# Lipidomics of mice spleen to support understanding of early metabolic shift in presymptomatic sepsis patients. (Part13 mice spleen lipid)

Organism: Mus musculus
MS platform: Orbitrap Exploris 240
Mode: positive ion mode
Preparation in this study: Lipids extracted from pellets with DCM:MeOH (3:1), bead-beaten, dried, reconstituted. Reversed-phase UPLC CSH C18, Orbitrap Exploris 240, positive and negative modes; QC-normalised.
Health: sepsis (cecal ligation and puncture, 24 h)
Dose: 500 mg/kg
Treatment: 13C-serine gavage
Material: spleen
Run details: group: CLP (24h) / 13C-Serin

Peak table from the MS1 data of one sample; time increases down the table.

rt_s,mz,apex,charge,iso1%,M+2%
32,241.215,1.9e6,-,-,-
33,221.170,1.4e6,-,-,-
33,362.759,1.2e6,2,39,-
33,441.332,7.6e5,-,-,-
33,265.196,7.2e5,-,-,-
33,489.314,5.5e5,-,-,-
33,467.301,5.2e5,-,-,-
33,511.328,4.6e5,-,-,-
33,469.363,4.6e5,-,-,-
33,235.185,4.5e5,-,-,-
33,533.340,4.1e5,-,-,-
33,577.367,2.8e5,-,-,-
34,302.196,1.8e6,1,19,-
34,768.537,1.4e6,1,42,-
34,652.411,1.4e6,1,44,-
34,256.850,9.5e5,-,-,-
34,696.437,7.3e5,1,41,-
34,629.402,6.1e5,-,-,-
34,204.123,5.5e5,-,-,-
34,445.288,5.2e5,-,-,-
34,401.261,4.6e5,-,-,-
34,423.275,4.0e5,-,-,-
34,349.183,1.8e6,-,-,-
34,246.206,8.6e5,-,-,-
34,351.578,5.4e5,-,-,-
34,740.464,4.9e5,-,-,-
34,293.191,3.1e5,-,-,-
35,328.233,1.7e6,-,-,-
35,360.238,1.0e6,-,-,-
35,386.239,9.4e5,-,-,-
35,217.106,8.3e5,-,-,-
35,415.253,7.9e5,-,-,-
35,244.191,7.6e5,-,-,-
35,400.291,6.5e5,-,-,-
35,490.322,6.0e5,-,-,-
35,356.264,5.6e5,-,-,-
35,534.348,4.7e5,-,-,-
35,518.316,3.6e5,-,-,-
35,248.222,1.7e6,-,-,-
35,460.254,1.6e6,-,-,-
35,402.270,1.5e6,-,-,-
35,309.127,1.3e6,-,-,-
35,372.259,1.0e6,-,-,-
35,583.396,5.4e5,-,-,-
36,347.204,1.6e6,-,-,-
36,325.222,1.3e6,-,-,-
36,416.228,1.2e6,-,-,-
36,416.285,6.8e5,-,-,-
36,370.243,4.1e5,-,-,-
37,358.259,1.4e6,-,-,-
37,414.336,1.3e6,-,-,-
37,383.264,7.9e5,-,-,-
37,574.285,7.3e5,-,-,-
37,576.369,7.1e5,-,-,-
37,227.451,6.3e5,-,-,-
37,351.912,3.5e5,-,-,-
37,398.769,8.7e5,-,-,-
37,471.306,6.5e5,-,-,-
38,445.636,1.2e6,3,82,-
38,236.024,6.6e5,-,-,-
38,226.081,6.2e5,-,-,-
39,309.227,1.3e6,-,-,-
39,224.084,1.1e6,-,-,-
39,667.950,9.0e5,2,85,-
39,641.437,4.5e5,-,-,-
39,540.359,4.4e5,-,-,-
39,273.167,4.2e5,-,-,-
39,698.390,2.8e5,-,-,-
39,354.285,2.7e5,-,-,-
39,221.074,1.9e6,-,-,-
39,384.296,1.8e6,1,26,-
39,365.291,4.8e5,-,-,-
39,331.209,3.8e5,-,-,-
39,717.959,2.8e5,-,-,-
40,442.337,1.4e6,1,23,-
40,357.215,1.2e6,-,-,-
40,226.180,4.1e5,-,-,-
40,425.311,3.2e5,-,-,-
40,235.090,2.4e5,-,-,-
41,724.966,1.3e6,2,66,-
41,483.646,7.5e5,-,-,-
41,215.083,5.7e5,-,-,-
41,358.222,4.7e5,-,-,-
41,401.068,3.4e5,-,-,-
41,228.196,1.1e6,-,-,-
41,399.070,7.2e5,-,-,-
41,250.178,4.9e5,-,-,-
41,438.417,3.1e5,-,-,-
41,314.196,2.5e5,-,-,-
41,712.412,1.8e5,-,-,-
42,439.101,1.1e6,-,-,-
42,627.385,8.1e5,-,-,-
42,219.712,7.9e5,2,29,-
42,441.099,5.3e5,-,-,-
42,399.253,2.4e5,-,-,-
43,299.062,6.7e5,-,-,-
43,310.026,6.7e5,-,-,-
43,249.106,3.5e5,-,-,-
43,477.380,1.8e6,-,-,-
43,308.028,1.6e6,-,-,-
43,421.317,1.5e6,-,-,-
44,619.283,1.7e6,-,-,-
44,463.364,1.3e6,-,-,-
44,297.105,8.8e5,-,-,-
44,500.379,5.0e5,-,-,-
45,867.372,1.9e6,-,-,-
45,498.804,1.5e6,-,-,-
45,441.208,1.1e6,-,-,-
45,910.492,1.1e6,1,46,-
45,335.141,9.2e5,-,-,-
45,502.279,7.9e5,-,-,-
45,227.451,6.8e5,-,-,-
45,461.294,5.8e5,-,-,-
45,473.264,1.8e6,-,-,-
45,680.292,1.1e6,-,-,-
45,996.601,8.4e5,1,54,-
45,277.107,8.3e5,-,-,-
45,483.249,8.3e5,-,-,-
45,500.301,7.4e5,-,-,-
45,472.290,6.3e5,-,-,-
45,483.981,6.0e5,-,-,-
45,547.279,4.5e5,-,-,-
46,514.297,1.7e6,-,-,-
46,208.072,1.2e6,-,-,-
46,735.358,9.5e5,-,-,-
46,516.296,8.9e5,-,-,-
46,225.043,7.0e5,-,-,-
46,297.133,6.3e5,-,-,-
47,530.311,8.5e5,-,-,-
47,602.333,5.9e5,-,-,-
47,513.300,4.6e5,-,-,-
47,640.393,8.9e5,1,38,-
47,499.304,8.8e5,-,-,-
47,345.161,8.5e5,-,-,-
47,274.274,6.6e5,-,-,-
47,367.104,6.1e5,-,-,-
47,377.167,5.3e5,-,-,-
47,295.101,5.0e5,-,-,-
48,214.918,3.8e5,-,-,-
48,540.029,3.7e5,-,-,-
48,357.023,3.7e5,-,-,-
48,455.786,2.9e5,-,-,-
48,418.250,4.2e5,-,-,-
48,544.274,3.6e5,-,-,-
48,429.227,3.4e5,-,-,-
48,560.269,2.9e5,-,-,-
48,355.085,2.1e5,-,-,-
48,219.187,1.7e5,-,-,-
48,540.698,1.7e5,-,-,-
49,317.130,1.9e6,1,21,-
49,362.188,1.0e6,1,22,-
49,471.185,1.0e6,1,21,-
49,355.070,5.4e5,-,-,-
49,376.204,5.1e5,-,-,-
49,339.112,4.4e5,-,-,-
49,487.180,3.7e5,-,-,-
49,499.808,2.4e5,-,-,-
49,404.235,2.3e5,-,-,-
49,910.563,2.1e5,-,-,-
49,405.524,2.1e5,-,-,-
49,809.540,2.0e5,2,121,-
49,232.928,1.7e5,-,-,-
50,209.154,4.0e5,-,-,-
50,386.254,2.6e5,-,-,-
50,442.316,2.3e5,-,-,-
50,755.469,1.9e5,1,40,-
50,472.307,3.6e5,1,27,-
50,335.132,2.8e5,-,-,-
51,253.180,2.6e5,-,-,-
51,297.206,1.9e5,-,-,-
51,350.892,1.6e5,-,-,-
51,337.199,1.6e5,-,-,-
52,307.032,3.4e5,-,-,-
52,283.126,2.5e5,-,-,-
52,452.322,2.4e5,-,-,-
52,434.032,1.9e5,-,-,-
52,836.594,1.8e5,1,60,-
52,309.030,1.8e5,-,-,-
52,449.327,1.8e5,2,58,-
52,425.209,1.7e5,-,-,-
52,567.364,9.1e5,1,32,-
52,371.198,8.7e5,1,22,-
52,414.228,5.9e5,-,-,-
52,444.289,4.1e5,1,26,-
52,792.568,3.5e5,1,46,-
52,339.153,3.2e5,1,19,-
52,304.300,3.2e5,1,23,-
52,533.285,2.8e5,1,25,-
52,263.128,2.3e5,-,-,-
52,442.258,2.1e5,-,-,-
52,460.198,1.8e5,-,-,-
53,433.178,1.8e6,1,26,28
53,297.082,1.2e6,-,-,-
53,225.043,6.7e5,-,-,-
53,640.895,6.7e5,-,-,-
53,748.542,5.5e5,1,45,14
53,337.075,5.3e5,1,18,13
53,224.063,4.2e5,-,-,-
53,516.332,4.0e5,1,37,-
53,422.224,4.0e5,1,24,-
53,225.060,3.2e5,-,-,-
53,530.348,2.8e5,1,39,-
53,298.082,2.4e5,-,-,-
53,331.217,2.3e5,-,-,-
53,369.227,2.1e5,-,-,-
53,458.290,2.0e5,1,34,-
53,353.049,1.9e5,-,-,-
53,804.490,1.8e5,-,-,-
53,227.022,1.8e5,-,-,-
53,315.093,1.7e5,-,-,-
53,407.183,1.7e5,-,-,-
54,210.087,1.9e6,1,11,-
54,704.516,7.7e5,1,42,10
54,542.324,5.2e5,-,-,-
54,450.204,4.3e5,1,29,26
54,478.236,4.0e5,1,34,27
54,251.128,2.3e5,-,-,-
54,492.251,1.8e5,-,-,-
54,430.259,1.7e5,1,45,-
54,660.489,9.2e5,1,38,8
54,578.040,4.9e5,3,101,-
54,265.079,3.2e5,1,17,-
54,866.556,2.9e5,2,113,-
54,433.782,1.8e5,2,68,-
55,616.463,1.1e6,1,37,10
56,572.437,1.2e6,1,33,7
56,440.337,4.0e5,1,29,-
56,350.173,2.3e5,-,-,-
56,381.254,1.7e5,-,-,-
56,528.411,1.3e6,1,30,6
56,310.235,5.0e5,1,17,-
56,518.324,4.5e5,1,30,-
56,478.348,2.1e5,2,36,-
56,384.192,2.1e5,-,-,-
56,556.442,2.0e5,1,39,-
56,894.635,1.8e5,1,44,-
57,329.172,3.9e5,-,-,-
57,850.609,2.4e5,1,50,-
57,456.335,2.3e5,2,45,-
57,536.372,2.0e5,2,67,-
57,434.322,1.9e5,2,49,-
57,434.291,1.8e5,-,-,-
58,484.384,1.2e6,1,24,-
58,514.358,3.6e5,2,55,-
58,806.584,4.3e5,1,41,14
58,492.345,3.9e5,2,61,-
58,966.657,1.9e5,1,49,-
59,440.358,1.2e6,1,29,-
59,762.557,6.6e5,1,46,13
59,470.332,5.2e5,2,40,-
59,922.631,3.5e5,1,54,16
59,244.227,2.6e5,-,-,-
59,424.363,1.7e5,-,-,-
60,718.531,8.9e5,1,40,-
60,878.604,7.0e5,1,56,18
60,448.319,5.1e5,2,57,-
60,503.114,5.0e5,1,24,13
60,425.775,3.9e5,-,-,-
60,590.322,1.9e5,-,-,-
60,834.578,1.3e6,1,42,15
60,372.311,4.6e5,1,32,-
60,426.277,3.5e5,-,-,-
60,468.309,3.5e5,1,28,-
60,442.295,3.2e5,1,34,-
60,353.188,2.8e5,-,-,-
60,305.168,2.3e5,-,-,-
60,426.306,2.2e5,-,-,-
61,674.505,1.1e6,1,38,9
61,299.222,4.9e5,-,-,-
61,321.204,3.4e5,-,-,-
61,344.280,3.4e5,-,-,-
62,630.479,1.5e6,1,36,7
62,850.542,9.6e5,1,51,14
62,521.657,2.9e5,3,128,-
62,633.352,2.5e5,-,-,-
62,596.335,2.4e5,-,-,-
62,387.208,2.3e5,-,-,-
62,296.258,1.8e5,-,-,-
62,428.293,9.0e5,1,31,-
62,418.353,6.7e5,1,20,-
62,416.337,4.8e5,-,-,-
62,628.292,4.3e5,-,-,-
62,548.275,2.7e5,-,-,-
62,430.405,2.5e5,-,-,-
62,472.342,1.7e5,-,-,-
63,586.453,1.6e6,1,30,-
63,355.284,1.2e6,1,27,-
63,566.322,1.1e6,1,31,-
63,395.277,5.8e5,-,-,-
63,781.982,4.3e5,2,95,-
63,582.296,3.1e5,-,-,-
63,398.327,2.2e5,-,-,-
64,542.426,1.5e6,1,39,8
64,505.078,2.5e5,-,-,-
64,338.230,2.4e5,-,-,-
64,673.101,2.3e5,-,-,-
64,375.096,2.0e5,-,-,-
64,478.177,1.9e5,-,-,-
64,301.058,1.6e6,1,15,-
64,227.022,1.0e6,-,-,-
64,248.059,8.0e5,-,-,-
64,207.033,6.5e5,-,-,-
64,282.050,6.1e5,-,-,-
64,203.086,5.4e5,-,-,-
64,226.042,4.4e5,-,-,-
64,369.200,4.2e5,-,-,-
64,322.078,3.6e5,-,-,-
64,283.048,3.5e5,-,-,-
64,406.138,3.5e5,-,-,-
64,341.109,3.0e5,-,-,-
64,250.038,2.5e5,-,-,-
64,228.269,2.3e5,-,-,-
64,452.394,2.3e5,-,-,-
64,672.434,1.8e5,-,-,-
64,473.245,1.6e5,-,-,-
65,554.288,1.9e6,1,30,-
65,498.400,1.6e6,1,36,-
65,396.332,1.0e6,1,22,-
65,572.335,9.8e5,1,33,-
65,273.112,6.7e5,1,21,-
65,542.322,6.3e5,-,-,-
65,227.040,3.0e5,-,-,-
65,420.154,2.9e5,-,-,-
65,408.395,2.7e5,-,-,-
65,604.292,2.5e5,-,-,-
65,504.827,2.4e5,-,-,-
65,558.296,2.1e5,-,-,-
65,229.001,2.0e5,-,-,-
65,549.045,1.6e5,-,-,-
65,476.337,1.8e6,1,29,6
65,403.248,1.6e6,1,23,-
65,425.230,9.1e5,1,26,-
65,441.204,6.0e5,1,26,-
65,233.190,5.3e5,-,-,-
65,462.322,3.8e5,-,-,-
65,524.275,3.7e5,-,-,-
65,379.305,2.9e5,-,-,-
65,361.274,2.2e5,-,-,-
65,1008.146,1.9e5,2,64,-
65,249.058,1.7e5,-,-,-
66,454.374,1.4e6,1,28,-
66,353.188,1.2e6,1,22,-
66,448.307,1.0e6,1,29,-
66,335.279,9.4e5,1,17,-
66,620.358,6.6e5,1,44,-
66,564.296,6.4e5,-,-,-
66,442.353,5.8e5,1,32,-
66,732.547,3.9e5,-,-,-
66,352.306,3.7e5,-,-,-
66,776.574,3.2e5,-,-,-
66,592.328,2.8e5,-,-,-
66,408.368,2.3e5,-,-,-
66,820.599,1.9e5,1,61,-
66,380.337,1.7e5,-,-,-
67,316.321,1.4e6,1,20,-
67,672.767,2.5e5,-,-,-
67,397.054,1.9e5,-,-,-
67,332.331,1.9e5,-,-,-
67,478.293,9.9e5,1,27,8
67,528.309,7.0e5,1,34,13
67,335.133,3.0e5,1,25,-
67,384.347,2.7e5,1,29,-
67,340.321,1.9e5,-,-,-
68,410.348,1.1e6,1,22,-
68,291.253,6.1e5,1,19,-
68,688.521,4.3e5,1,48,-
68,393.321,2.7e5,-,-,-
69,644.495,4.8e5,1,40,9
69,482.324,4.1e5,-,-,-
69,349.295,6.8e5,1,22,-
69,366.321,3.7e5,1,23,-
70,438.343,1.4e6,1,23,-
70,373.295,2.5e5,-,-,-
70,446.384,2.0e5,1,34,-
70,432.368,1.9e5,-,-,-
70,466.374,1.8e5,-,-,-
71,600.468,5.2e5,1,31,8
71,556.304,4.2e5,1,30,-
71,494.405,1.8e5,1,26,-
71,305.269,3.2e5,1,22,-
72,556.442,5.7e5,1,31,-
72,366.337,3.7e5,1,25,-
72,377.290,3.2e5,-,-,-
72,394.316,3.2e5,1,25,-
73,512.416,5.2e5,-,-,-
73,450.358,4.1e5,1,31,-
73,227.201,2.0e5,-,-,-
74,282.279,1.9e6,1,24,9
74,300.290,1.1e6,1,24,10
74,415.073,4.3e5,1,35,25
74,528.308,3.7e5,-,-,-
74,504.309,2.4e5,1,33,-
75,776.573,2.6e5,1,47,-
75,468.389,5.8e5,1,28,-
75,359.125,3.5e5,1,24,-
75,415.187,2.6e5,-,-,-
76,732.547,4.0e5,1,50,-
76,702.536,2.0e5,1,48,-
77,616.385,3.0e5,3,62,-
77,688.521,7.4e5,1,38,-
